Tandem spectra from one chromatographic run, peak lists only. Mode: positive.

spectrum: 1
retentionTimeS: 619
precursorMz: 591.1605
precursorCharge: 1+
masses: [121.064, 137.060, 138.063, 153.054, 167.070, 269.080, 271.096, 272.099, 273.106, 291.062, 292.066, 301.108]
heights: [2, 35, 3, 20, 3, 11, 11, 4, 2, 100, 8, 3]

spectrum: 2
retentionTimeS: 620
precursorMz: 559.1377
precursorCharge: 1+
masses: [107.049, 121.064, 123.044, 137.060, 153.055, 167.070, 181.086, 269.081, 271.097, 291.062, 292.067, 423.142]
heights: [3, 2, 6, 21, 10, 8, 17, 6, 2, 100, 6, 2]

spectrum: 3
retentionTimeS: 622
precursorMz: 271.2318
masses: [107.049, 109.065, 121.065, 135.044, 137.024, 137.060, 138.063, 147.044, 151.039, 163.039, 164.042, 214.094, 238.058, 243.101, 254.052, 255.061, 267.941]
heights: [5, 9, 16, 18, 7, 100, 6, 5, 6, 89, 6, 9, 7, 6, 4, 11, 7]

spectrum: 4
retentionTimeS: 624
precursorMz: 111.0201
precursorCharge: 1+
masses: [69.039, 69.070, 77.998, 90.908]
heights: [47, 100, 81, 58]

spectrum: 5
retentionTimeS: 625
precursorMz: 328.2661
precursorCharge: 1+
masses: [75.026, 76.025, 89.042, 93.037, 98.984, 117.073, 137.024, 286.219, 304.230]
heights: [100, 3, 5, 9, 68, 12, 3, 16, 7]

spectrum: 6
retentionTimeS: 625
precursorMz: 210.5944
masses: [153.054, 154.058, 164.079, 168.078, 169.081, 170.083, 179.102, 180.073, 182.089, 194.094, 195.097, 196.099]
heights: [5, 8, 3, 33, 100, 12, 3, 3, 4, 7, 62, 9]

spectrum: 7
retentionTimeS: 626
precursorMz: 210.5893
masses: [153.055, 154.058, 164.079, 168.078, 169.081, 170.083, 179.102, 180.073, 182.089, 194.093, 195.097, 196.099]
heights: [4, 8, 3, 33, 100, 12, 3, 3, 4, 5, 62, 9]

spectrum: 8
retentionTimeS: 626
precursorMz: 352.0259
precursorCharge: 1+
masses: [177.091, 193.085, 194.089, 198.044, 207.049, 208.109, 209.113, 213.067, 221.080, 222.072, 229.080, 230.086, 231.078, 237.095]
heights: [2, 12, 3, 2, 2, 26, 9, 53, 3, 100, 2, 3, 13, 8]

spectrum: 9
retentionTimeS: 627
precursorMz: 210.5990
masses: [153.054, 154.058, 164.079, 168.078, 169.081, 170.083, 179.102, 180.073, 182.089, 194.093, 195.097, 196.099]
heights: [3, 7, 4, 30, 100, 12, 3, 4, 4, 5, 65, 9]

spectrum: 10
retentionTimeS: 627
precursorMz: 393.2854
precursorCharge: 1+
masses: [210.969, 271.095, 292.989, 310.999, 312.002, 328.013, 329.010, 330.013, 343.025, 347.020, 352.025, 376.258, 377.262]
heights: [5, 2, 5, 49, 7, 2, 74, 12, 5, 7, 9, 100, 11]

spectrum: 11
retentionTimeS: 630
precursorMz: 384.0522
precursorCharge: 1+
masses: [73.984, 106.916, 123.981, 147.044, 168.078, 192.053, 194.093, 208.110, 209.117, 284.180, 329.011]
heights: [5, 6, 6, 8, 47, 6, 100, 6, 44, 6, 8]

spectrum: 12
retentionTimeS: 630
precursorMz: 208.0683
masses: [151.075, 153.054, 163.075, 168.078, 176.083, 177.090, 178.099, 179.070, 180.073, 181.086, 192.042, 194.094, 208.068]
heights: [12, 8, 4, 100, 2, 3, 4, 15, 3, 4, 5, 40, 68]

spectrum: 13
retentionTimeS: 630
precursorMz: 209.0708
masses: [153.054, 163.075, 168.078, 169.081, 177.090, 178.098, 179.070, 181.086, 194.093, 195.097, 209.071]
heights: [8, 2, 100, 5, 2, 3, 3, 5, 47, 3, 3]

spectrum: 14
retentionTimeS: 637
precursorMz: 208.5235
masses: [151.075, 152.079, 153.054, 163.075, 168.078, 177.054, 177.088, 179.070, 180.073, 181.086, 191.070, 193.045, 194.093]
heights: [4, 13, 9, 3, 100, 4, 4, 4, 16, 4, 29, 5, 43]

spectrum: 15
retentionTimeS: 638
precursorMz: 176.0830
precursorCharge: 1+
masses: [73.065, 75.026, 117.070, 118.032, 120.081, 121.065, 121.101, 146.036, 146.072, 149.023, 149.095, 150.026, 161.060, 176.083]
heights: [6, 6, 5, 9, 4, 9, 2, 2, 20, 100, 2, 7, 5, 5]

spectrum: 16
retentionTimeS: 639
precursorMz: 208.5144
masses: [151.075, 152.079, 153.054, 163.075, 168.078, 177.054, 177.087, 179.070, 180.073, 181.087, 191.070, 193.045, 194.094]
heights: [9, 24, 9, 6, 100, 8, 7, 8, 32, 6, 52, 11, 48]

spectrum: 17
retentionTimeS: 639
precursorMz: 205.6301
masses: [57.053, 57.070, 72.937, 79.918, 87.044, 107.049, 113.964, 120.008, 135.044, 137.037, 141.020, 145.065, 146.042, 149.023, 150.026, 151.075, 155.048, 163.039, 165.015, 167.010, 173.059, 174.021, 178.062, 179.071, 190.870, 191.033, 192.042]
heights: [2, 6, 4, 3, 4, 4, 33, 3, 3, 7, 4, 3, 22, 100, 19, 6, 5, 12, 4, 3, 7, 4, 51, 5, 4, 67, 15]

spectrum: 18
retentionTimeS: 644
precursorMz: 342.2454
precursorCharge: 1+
masses: [75.026, 93.036, 117.073, 137.026, 163.076, 226.180, 229.161, 247.169, 275.163, 279.195, 301.140]
heights: [100, 5, 7, 5, 18, 5, 5, 6, 17, 10, 39]

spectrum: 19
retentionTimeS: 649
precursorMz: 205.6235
masses: [57.070, 59.049, 113.963, 114.878, 135.044, 146.042, 149.023, 150.026, 151.075, 163.039, 173.059, 178.062, 179.015, 179.070, 191.034, 192.041]
heights: [8, 3, 36, 3, 5, 4, 100, 15, 6, 12, 4, 37, 4, 13, 60, 18]

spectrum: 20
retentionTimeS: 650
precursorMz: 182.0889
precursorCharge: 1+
masses: [56.942, 72.937, 91.054, 95.049, 96.972, 97.969, 98.961, 98.984, 100.957, 112.967, 113.964, 118.967, 122.072, 123.044, 123.080, 127.979, 136.052, 138.068, 139.076, 139.988, 140.962, 141.959, 141.983, 151.040, 151.075, 152.079, 153.091, 182.089]
heights: [5, 10, 4, 5, 5, 33, 10, 4, 7, 3, 100, 3, 3, 4, 3, 7, 11, 6, 5, 5, 3, 33, 4, 5, 97, 22, 6, 35]

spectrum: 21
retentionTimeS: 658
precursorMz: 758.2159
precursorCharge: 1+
masses: [69.955, 73.047, 79.927, 82.908, 148.940, 149.045, 163.832, 189.010, 209.010, 221.084, 225.044, 268.977, 281.050, 285.009, 299.061, 326.965, 341.017, 343.250, 344.976, 349.994, 355.073, 355.994, 359.028, 510.301, 520.703, 528.025]
heights: [4, 45, 4, 4, 5, 69, 5, 6, 6, 57, 21, 5, 100, 8, 53, 5, 37, 6, 8, 5, 7, 5, 23, 6, 5, 5]

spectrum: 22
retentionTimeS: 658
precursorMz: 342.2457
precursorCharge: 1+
masses: [58.984, 75.026, 93.037, 95.085, 96.056, 105.034, 117.073, 163.075, 301.141]
heights: [4, 100, 5, 5, 4, 17, 8, 17, 33]

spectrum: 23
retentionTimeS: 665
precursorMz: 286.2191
masses: [57.034, 75.026, 75.044, 137.060, 138.063, 153.055, 161.059, 163.039, 230.211, 286.219]
heights: [4, 4, 6, 100, 16, 2, 8, 2, 5, 7]

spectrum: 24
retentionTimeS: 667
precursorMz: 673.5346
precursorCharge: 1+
masses: [75.026, 89.042, 93.036, 117.073, 286.219, 304.230, 328.266, 360.235]
heights: [100, 2, 6, 30, 23, 10, 8, 2]

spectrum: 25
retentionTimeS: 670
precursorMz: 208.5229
masses: [121.064, 145.028, 151.075, 152.078, 163.075, 168.078, 177.054, 177.087, 180.073, 191.070, 193.045, 194.094]
heights: [5, 5, 8, 22, 6, 38, 15, 7, 39, 100, 10, 16]

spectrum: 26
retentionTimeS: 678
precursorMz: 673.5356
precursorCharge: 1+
masses: [75.026, 89.042, 93.037, 117.073, 286.219, 304.228, 328.265]
heights: [100, 2, 7, 31, 19, 8, 10]

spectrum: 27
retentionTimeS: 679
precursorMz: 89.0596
masses: [61.028, 67.038, 70.065, 72.044]
heights: [35, 12, 62, 100]

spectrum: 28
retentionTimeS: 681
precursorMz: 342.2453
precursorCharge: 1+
masses: [75.026, 80.025, 89.961, 93.036, 105.033, 117.073, 163.074, 198.192, 301.142, 302.146]
heights: [100, 5, 4, 4, 10, 19, 9, 4, 32, 5]

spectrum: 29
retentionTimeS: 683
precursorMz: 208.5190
masses: [59.049, 121.065, 137.055, 149.059, 151.075, 152.079, 163.075, 168.078, 177.054, 177.086, 179.070, 180.073, 191.070, 193.045, 194.093]
heights: [5, 4, 4, 5, 7, 22, 8, 41, 13, 7, 5, 32, 100, 10, 13]

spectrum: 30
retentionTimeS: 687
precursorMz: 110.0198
masses: [72.937, 77.999, 80.010, 85.006, 86.868, 87.004]
heights: [36, 100, 14, 16, 13, 68]

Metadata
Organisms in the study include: Aspergillaceae sp., Meruliaceae sp.
Acquired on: Q Exactive Plus
Preparation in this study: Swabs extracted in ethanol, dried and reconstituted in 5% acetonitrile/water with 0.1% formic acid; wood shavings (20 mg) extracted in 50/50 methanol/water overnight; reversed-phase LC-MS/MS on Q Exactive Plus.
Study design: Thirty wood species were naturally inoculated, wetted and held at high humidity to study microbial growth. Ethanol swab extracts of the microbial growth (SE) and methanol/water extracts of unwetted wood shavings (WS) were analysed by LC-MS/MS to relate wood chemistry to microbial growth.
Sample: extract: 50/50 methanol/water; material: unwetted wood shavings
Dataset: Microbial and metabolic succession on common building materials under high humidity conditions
